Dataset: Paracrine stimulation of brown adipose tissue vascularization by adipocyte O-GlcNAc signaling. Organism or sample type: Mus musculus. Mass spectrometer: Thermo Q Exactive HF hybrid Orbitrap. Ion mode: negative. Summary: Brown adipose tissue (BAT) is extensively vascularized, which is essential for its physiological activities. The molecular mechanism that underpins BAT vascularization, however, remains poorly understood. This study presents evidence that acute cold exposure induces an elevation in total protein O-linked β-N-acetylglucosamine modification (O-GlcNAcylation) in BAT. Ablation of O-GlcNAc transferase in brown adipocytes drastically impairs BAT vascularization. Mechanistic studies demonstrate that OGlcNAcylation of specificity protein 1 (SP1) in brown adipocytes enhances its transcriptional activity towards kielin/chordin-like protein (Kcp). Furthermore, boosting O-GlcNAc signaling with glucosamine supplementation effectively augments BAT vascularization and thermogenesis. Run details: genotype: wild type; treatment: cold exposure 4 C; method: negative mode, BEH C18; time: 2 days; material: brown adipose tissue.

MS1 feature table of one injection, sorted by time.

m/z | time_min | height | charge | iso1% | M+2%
102.9568 | 9.26 | 1.2e5 | - | - | -
288.9528 | 9.26 | 7.3e4 | - | - | -
317.1731 | 9.26 | 3.8e4 | - | - | -
339.2152 | 9.26 | 2.7e4 | - | - | -
367.2440 | 9.26 | 2.5e4 | 1 | 28 | -
334.1633 | 9.26 | 2.2e4 | - | - | -
170.9443 | 9.26 | 2.0e4 | - | - | -
346.9116 | 9.26 | 1.7e4 | - | - | -
393.2677 | 9.26 | 1.5e4 | - | - | -
210.9367 | 9.26 | 1.5e4 | - | - | -
397.2264 | 9.27 | 1.5e5 | 1 | 20 | -
536.2985 | 9.27 | 4.9e4 | - | - | -
593.1605 | 9.27 | 4.1e4 | 1 | 42 | -
471.3475 | 9.28 | 4.5e4 | 1 | 34 | -
489.2134 | 9.28 | 3.8e4 | - | - | -
305.2121 | 9.28 | 3.7e4 | - | - | -
220.1468 | 9.28 | 3.2e4 | - | - | -
306.9191 | 9.28 | 2.7e4 | - | - | -
506.2035 | 9.28 | 2.6e4 | - | - | -
152.9782 | 9.28 | 1.6e4 | - | - | -
374.2370 | 9.28 | 1.4e4 | - | - | -
569.2734 | 9.29 | 8.9e4 | - | - | -
383.1427 | 9.29 | 4.1e4 | 1 | 25 | 32
339.2540 | 9.29 | 4.1e4 | - | - | -
448.2467 | 9.29 | 4.1e4 | - | - | -
157.0119 | 9.29 | 3.9e4 | - | - | -
278.9239 | 9.29 | 2.6e4 | - | - | -
325.1963 | 9.29 | 2.5e4 | - | - | -
410.1617 | 9.30 | 1.1e5 | - | - | -
321.2434 | 9.30 | 9.1e4 | 1 | 23 | -
461.1588 | 9.30 | 8.9e4 | - | - | -
220.9654 | 9.30 | 6.9e4 | - | - | -
356.9403 | 9.30 | 4.2e4 | - | - | -
323.2591 | 9.30 | 3.7e4 | - | - | -
424.9277 | 9.30 | 2.1e4 | - | - | -
227.2015 | 9.30 | 1.5e4 | - | - | -
597.1341 | 9.30 | 1.3e4 | - | - | -
441.2525 | 9.31 | 1.1e5 | 1 | 24 | -
512.2987 | 9.31 | 9.1e4 | 1 | 24 | -
454.2362 | 9.31 | 3.0e4 | - | - | -
384.2212 | 9.31 | 2.7e4 | - | - | -
317.1734 | 9.32 | 6.0e4 | - | - | -
365.2698 | 9.32 | 3.4e4 | - | - | -
481.2567 | 9.33 | 2.5e5 | 1 | 23 | -
485.2784 | 9.33 | 3.6e4 | - | - | -
361.1326 | 9.33 | 2.2e4 | - | - | -
687.2786 | 9.34 | 2.7e5 | 1 | 31 | -
311.2589 | 9.34 | 1.2e5 | 1 | 27 | -
154.8245 | 9.34 | 1.1e5 | - | - | -
152.9959 | 9.34 | 7.8e4 | - | - | -
755.2673 | 9.34 | 7.3e4 | 1 | 37 | -
407.2913 | 9.34 | 5.5e4 | - | - | -
677.2500 | 9.34 | 3.8e4 | - | - | -
315.0483 | 9.34 | 3.3e4 | - | - | -
354.2106 | 9.34 | 3.2e4 | - | - | -
333.2200 | 9.34 | 3.0e4 | - | - | -
823.2539 | 9.34 | 2.6e4 | - | - | -
562.3155 | 9.35 | 2.7e5 | 1 | 29 | -
586.3152 | 9.35 | 2.5e5 | 1 | 29 | -
380.2053 | 9.35 | 2.1e5 | 1 | 22 | -
431.2025 | 9.35 | 1.7e5 | 1 | 20 | -
599.4484 | 9.35 | 1.6e5 | 1 | 38 | -
73.8089 | 9.35 | 1.3e5 | - | - | -
663.2770 | 9.35 | 1.2e5 | 1 | 36 | -
74.0591 | 9.35 | 1.0e5 | - | - | -
337.1841 | 9.35 | 8.3e4 | 1 | 22 | -
294.8833 | 9.35 | 7.1e4 | - | - | -
353.1863 | 9.35 | 6.9e4 | - | - | -
295.5702 | 9.35 | 6.1e4 | - | - | -
148.8244 | 9.35 | 5.5e4 | - | - | -
367.2297 | 9.35 | 5.2e4 | - | - | -
358.2232 | 9.35 | 5.0e4 | - | - | -
357.1895 | 9.35 | 4.6e4 | - | - | -
499.1895 | 9.35 | 4.4e4 | - | - | -
241.0118 | 9.35 | 4.1e4 | - | - | -
731.2654 | 9.35 | 3.8e4 | - | - | -
355.1835 | 9.35 | 3.6e4 | - | - | -
341.2305 | 9.35 | 3.2e4 | - | - | -
395.1528 | 9.35 | 2.6e4 | - | - | -
302.9870 | 9.35 | 2.4e4 | - | - | -
627.5035 | 9.35 | 1.8e4 | - | - | -
269.1309 | 9.35 | 1.7e4 | - | - | -
567.1784 | 9.35 | 1.3e4 | - | - | -
766.3007 | 9.36 | 8.0e4 | 1 | 35 | -
348.1703 | 9.36 | 6.4e4 | - | - | -
566.2508 | 9.36 | 6.1e4 | 1 | 31 | -
643.4026 | 9.36 | 5.5e4 | 1 | 36 | -
590.2506 | 9.36 | 3.7e4 | - | - | -
382.6449 | 9.36 | 1.6e4 | - | - | -
389.2545 | 9.36 | 1.5e4 | - | - | -
474.2622 | 9.37 | 3.3e5 | 1 | 25 | -
301.1659 | 9.37 | 1.7e5 | - | - | -
652.3264 | 9.37 | 1.4e5 | - | - | -
542.2492 | 9.37 | 1.1e5 | 1 | 22 | -
621.4207 | 9.37 | 1.1e5 | - | - | -
628.3274 | 9.37 | 7.9e4 | - | - | -
337.1424 | 9.37 | 6.6e4 | - | - | -
666.0601 | 9.37 | 6.6e4 | 1 | 33 | -
742.2986 | 9.37 | 3.7e4 | - | - | -
610.2390 | 9.37 | 2.6e4 | - | - | -
213.1860 | 9.37 | 1.9e4 | - | - | -
81.2974 | 9.38 | 3.3e5 | - | - | -
673.3606 | 9.38 | 1.7e5 | 1 | 41 | -
604.3254 | 9.38 | 1.1e5 | 1 | 29 | -
531.2720 | 9.38 | 1.1e5 | - | - | -
651.3769 | 9.38 | 9.6e4 | 1 | 44 | -
555.2732 | 9.38 | 9.0e4 | - | - | -
81.5483 | 9.38 | 6.6e4 | - | - | -
325.5848 | 9.38 | 3.5e4 | - | - | -
741.3465 | 9.38 | 3.5e4 | 1 | 33 | -
134.8947 | 9.38 | 2.4e4 | - | - | -
400.2504 | 9.38 | 2.1e4 | - | - | -
81.5491 | 9.38 | 1.7e4 | - | - | -
410.1618 | 9.39 | 3.1e5 | 1 | 19 | -
461.1588 | 9.39 | 2.7e5 | 1 | 21 | 5
226.1893 | 9.39 | 2.1e5 | - | - | -
183.0101 | 9.39 | 1.5e5 | - | - | -
383.1427 | 9.39 | 1.3e5 | 1 | 19 | 32
575.2604 | 9.39 | 1.1e5 | - | - | -
324.7871 | 9.39 | 9.9e4 | - | - | -
529.1455 | 9.39 | 9.2e4 | 1 | 24 | -
126.8202 | 9.39 | 6.2e4 | - | - | -
325.5790 | 9.39 | 5.5e4 | - | - | -
718.2996 | 9.39 | 5.1e4 | 1 | 29 | -
833.4663 | 9.39 | 4.7e4 | - | - | -
451.1301 | 9.39 | 3.5e4 | - | - | -
361.1663 | 9.39 | 2.9e4 | - | - | -
409.1454 | 9.39 | 2.8e4 | - | - | -
733.4849 | 9.39 | 2.5e4 | - | - | -
323.5697 | 9.39 | 2.0e4 | - | - | -
117.0558 | 9.39 | 1.7e4 | - | - | -
377.1980 | 9.39 | 1.6e4 | - | - | -
437.1978 | 9.39 | 1.5e4 | - | - | -
478.1491 | 9.39 | 1.4e4 | - | - | -
81.2979 | 9.40 | 2.0e5 | - | - | -
102.9568 | 9.40 | 2.6e4 | - | - | -
340.2496 | 9.40 | 2.2e4 | - | - | -
501.1508 | 9.40 | 1.7e4 | - | - | -
416.3016 | 9.40 | 1.5e4 | - | - | -
319.2280 | 9.42 | 3.2e5 | 1 | 19 | -
283.2277 | 9.42 | 1.4e5 | 1 | 18 | -
469.3319 | 9.42 | 5.4e4 | - | - | -
251.2379 | 9.42 | 2.0e4 | - | - | -
341.2697 | 9.42 | 1.6e4 | - | - | -
643.2903 | 9.43 | 1.5e5 | 1 | 37 | -
96.5609 | 9.43 | 4.8e4 | - | - | -
454.2242 | 9.43 | 4.4e4 | - | - | -
354.2105 | 9.43 | 3.6e4 | - | - | -
366.2651 | 9.43 | 3.0e4 | - | - | -
945.4843 | 9.43 | 3.0e4 | - | - | -
460.2548 | 9.43 | 2.5e4 | - | - | -
580.2865 | 9.43 | 2.4e4 | - | - | -
967.4650 | 9.43 | 2.3e4 | - | - | -
341.1790 | 9.43 | 2.2e4 | - | - | -
538.3143 | 9.44 | 2.5e5 | 1 | 29 | -
154.8245 | 9.44 | 1.8e5 | - | - | -
755.2675 | 9.44 | 1.1e5 | 1 | 29 | -
410.2370 | 9.44 | 9.3e4 | 1 | 29 | -
155.0754 | 9.44 | 5.3e4 | - | - | -
154.8265 | 9.44 | 4.9e4 | - | - | -
681.3002 | 9.44 | 4.1e4 | - | - | -
241.0118 | 9.44 | 3.4e4 | - | - | -
677.2508 | 9.44 | 3.2e4 | - | - | -
823.2538 | 9.44 | 3.0e4 | - | - | -
658.2387 | 9.44 | 2.0e4 | - | - | -
704.2686 | 9.44 | 1.6e4 | - | - | -
618.2490 | 9.44 | 1.4e4 | - | - | -
483.2515 | 9.45 | 8.4e4 | 1 | 39 | -
590.2508 | 9.45 | 7.1e4 | 1 | 31 | -
654.3050 | 9.45 | 4.7e4 | - | - | -
566.2889 | 9.45 | 4.5e4 | - | - | -
606.3048 | 9.45 | 4.0e4 | - | - | -
416.3381 | 9.45 | 1.7e4 | - | - | -
555.2734 | 9.46 | 2.7e5 | 1 | 33 | -
663.2773 | 9.46 | 1.6e5 | 1 | 28 | -
424.2469 | 9.46 | 9.6e4 | - | - | -
148.8244 | 9.46 | 9.5e4 | - | - | -
582.2843 | 9.46 | 8.0e4 | 1 | 31 | -
630.3041 | 9.46 | 4.3e4 | - | - | -
731.2657 | 9.46 | 4.1e4 | - | - | -
149.0753 | 9.46 | 2.1e4 | - | - | -
315.0484 | 9.46 | 1.9e4 | - | - | -
628.3271 | 9.47 | 2.0e5 | 1 | 38 | -
566.2506 | 9.47 | 1.5e5 | 1 | 33 | -
645.3056 | 9.47 | 8.2e4 | 1 | 33 | -
459.2515 | 9.47 | 7.7e4 | - | - | -
634.2388 | 9.47 | 4.4e4 | 1 | 34 | -
558.2839 | 9.47 | 4.3e4 | 1 | 36 | -
315.2540 | 9.47 | 3.6e4 | - | - | -
124.5676 | 9.47 | 3.2e4 | - | - | -
518.2881 | 9.47 | 3.0e4 | - | - | -
633.2986 | 9.47 | 2.6e4 | - | - | -
325.2381 | 9.47 | 1.5e4 | - | - | -
542.2492 | 9.48 | 2.3e5 | 1 | 27 | -
531.2720 | 9.48 | 2.3e5 | 1 | 29 | -
152.9959 | 9.48 | 9.7e4 | - | - | -
610.2388 | 9.48 | 8.6e4 | 1 | 33 | -
402.2142 | 9.48 | 3.9e4 | - | - | -
360.2213 | 9.48 | 3.6e4 | - | - | -
384.2755 | 9.48 | 2.9e4 | - | - | -
